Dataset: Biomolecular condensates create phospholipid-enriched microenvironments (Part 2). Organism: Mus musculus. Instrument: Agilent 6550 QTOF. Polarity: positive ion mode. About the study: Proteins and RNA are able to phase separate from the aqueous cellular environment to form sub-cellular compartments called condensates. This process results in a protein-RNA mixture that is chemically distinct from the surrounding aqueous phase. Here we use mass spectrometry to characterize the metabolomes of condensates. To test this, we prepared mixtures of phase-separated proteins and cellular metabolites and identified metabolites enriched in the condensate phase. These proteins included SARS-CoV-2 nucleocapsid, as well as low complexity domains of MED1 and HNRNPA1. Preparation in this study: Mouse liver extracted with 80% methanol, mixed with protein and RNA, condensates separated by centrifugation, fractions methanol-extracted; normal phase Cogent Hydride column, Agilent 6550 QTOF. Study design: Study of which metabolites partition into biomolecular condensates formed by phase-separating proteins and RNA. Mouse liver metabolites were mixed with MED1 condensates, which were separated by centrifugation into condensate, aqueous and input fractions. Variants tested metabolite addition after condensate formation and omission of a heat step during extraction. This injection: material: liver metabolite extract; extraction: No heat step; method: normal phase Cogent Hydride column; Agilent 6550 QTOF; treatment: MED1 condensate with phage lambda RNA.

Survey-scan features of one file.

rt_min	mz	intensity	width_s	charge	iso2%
0.57	391.2	4.2e4	5	-	-
0.59	371.3	1.3e5	4	1	-
0.59	679.1	1.3e5	5	1	-
0.59	129.1	7.9e4	5	-	-
0.59	149.0	6.4e4	43	-	-
0.59	691.0	6.1e4	5	-	-
0.59	392.3	4.8e4	6	1	-
0.59	136.1	4.4e4	18	-	-
0.59	363.3	3.9e4	4	-	-
0.59	1007.1	3.7e4	4	-	-
0.59	353.3	3.6e4	3	-	-
0.61	293.1	8.2e6	41	1	2
0.61	317.1	1.2e6	10	1	2
0.61	346.0	4.9e5	9	1	3
0.61	419.1	2.8e5	16	1	4
0.61	650.1	2.7e5	5	1	-
0.61	609.1	2.2e5	17	1	-
0.61	662.1	1.5e5	5	1	-
0.61	318.1	1.4e5	9	1	-
0.61	638.1	1.1e5	18	1	-
0.61	235.1	1.0e5	18	1	-
0.61	331.1	7.9e4	3	-	-
0.61	451.1	7.5e4	15	-	-
0.61	342.0	7.5e4	9	1	-
0.61	433.1	7.0e4	20	1	-
0.61	978.1	6.4e4	5	1	-
0.61	110.1	6.0e4	17	-	-
0.61	355.0	5.7e4	13	-	-
0.61	187.1	5.2e4	6	-	-
0.61	285.2	5.2e4	6	-	-
0.61	954.1	5.1e4	15	1	-
0.61	925.2	4.9e4	13	1	-
0.61	271.2	4.8e4	4	1	-
0.61	327.2	3.9e4	4	-	-
0.61	344.0	3.8e4	9	-	-
0.61	437.1	3.7e4	14	-	-
0.62	327.3	6.1e4	8	-	-
0.62	371.3	5.4e4	28	-	-
0.64	307.1	3.1e6	41	1	-
0.64	292.1	1.9e5	6	-	-
0.64	160.1	8.7e4	42	-	-
0.64	382.0	4.6e4	17	-	-
0.66	269.2	1.0e5	17	1	-
0.66	269.2	7.5e4	12	1	-
0.66	297.2	6.5e4	7	-	-
0.66	325.3	4.1e4	8	-	-
0.67	327.3	6.4e4	20	1	-
0.67	283.2	6.1e4	8	-	-
0.69	131.1	6.2e4	10	-	-
0.69	186.1	3.8e4	19	-	-
0.70	201.1	4.6e5	18	1	-
0.70	299.2	7.5e4	16	-	-
0.70	313.2	5.4e4	13	-	-
0.70	200.1	5.2e4	24	-	-
0.70	299.2	5.1e4	11	-	-
0.70	229.1	4.3e4	18	-	-
0.72	61.0	6.5e4	18	-	-
0.72	339.3	3.6e4	43	-	-
0.74	269.2	1.1e5	33	-	-
0.74	313.3	8.7e4	23	-	-
0.74	213.2	6.3e4	43	-	-
0.74	257.2	5.3e4	20	-	-
0.76	299.2	7.7e4	18	-	-
0.77	297.3	7.0e4	7	1	-
0.77	338.3	4.0e4	42	-	-
0.79	264.1	8.2e4	41	-	-
0.80	292.1	1.8e5	36	-	-
0.80	309.1	6.6e4	41	-	-
0.82	89.1	2.3e5	19	-	-
0.82	341.3	6.0e4	17	-	-
0.82	199.2	3.5e4	43	-	-
0.82	300.3	3.4e4	22	-	-
0.87	297.2	6.0e4	7	-	-
0.87	491.3	6.0e4	8	-	-
0.89	237.1	4.9e4	43	-	-
0.89	660.3	4.3e4	9	1	-
0.89	335.0	3.7e4	10	-	-
0.90	432.2	5.4e4	42	-	-
0.92	646.3	4.9e4	10	1	-
0.92	286.2	3.5e4	9	-	-
0.92	388.3	3.4e4	10	-	-
0.94	327.3	7.3e4	21	-	-
0.94	341.3	4.9e4	36	-	-
0.94	655.3	3.9e4	26	-	-
0.94	344.3	3.9e4	32	-	-
0.94	360.3	3.8e4	10	-	-
0.94	239.2	3.7e4	42	-	-
0.95	415.2	1.1e5	42	1	-
0.95	297.2	8.0e4	12	1	-
0.95	475.3	5.3e4	9	1	-
0.95	492.3	4.9e4	7	1	-
0.95	468.4	4.6e4	7	1	-
0.97	341.3	6.5e4	16	-	-
0.97	330.3	5.0e4	32	1	-
0.97	565.3	4.8e4	6	1	-
0.97	329.3	4.7e4	29	-	-
0.97	343.3	4.4e4	29	1	-
0.97	512.4	4.2e4	5	-	-
0.97	353.3	3.7e4	26	-	-
0.99	504.3	1.5e6	5	1	6
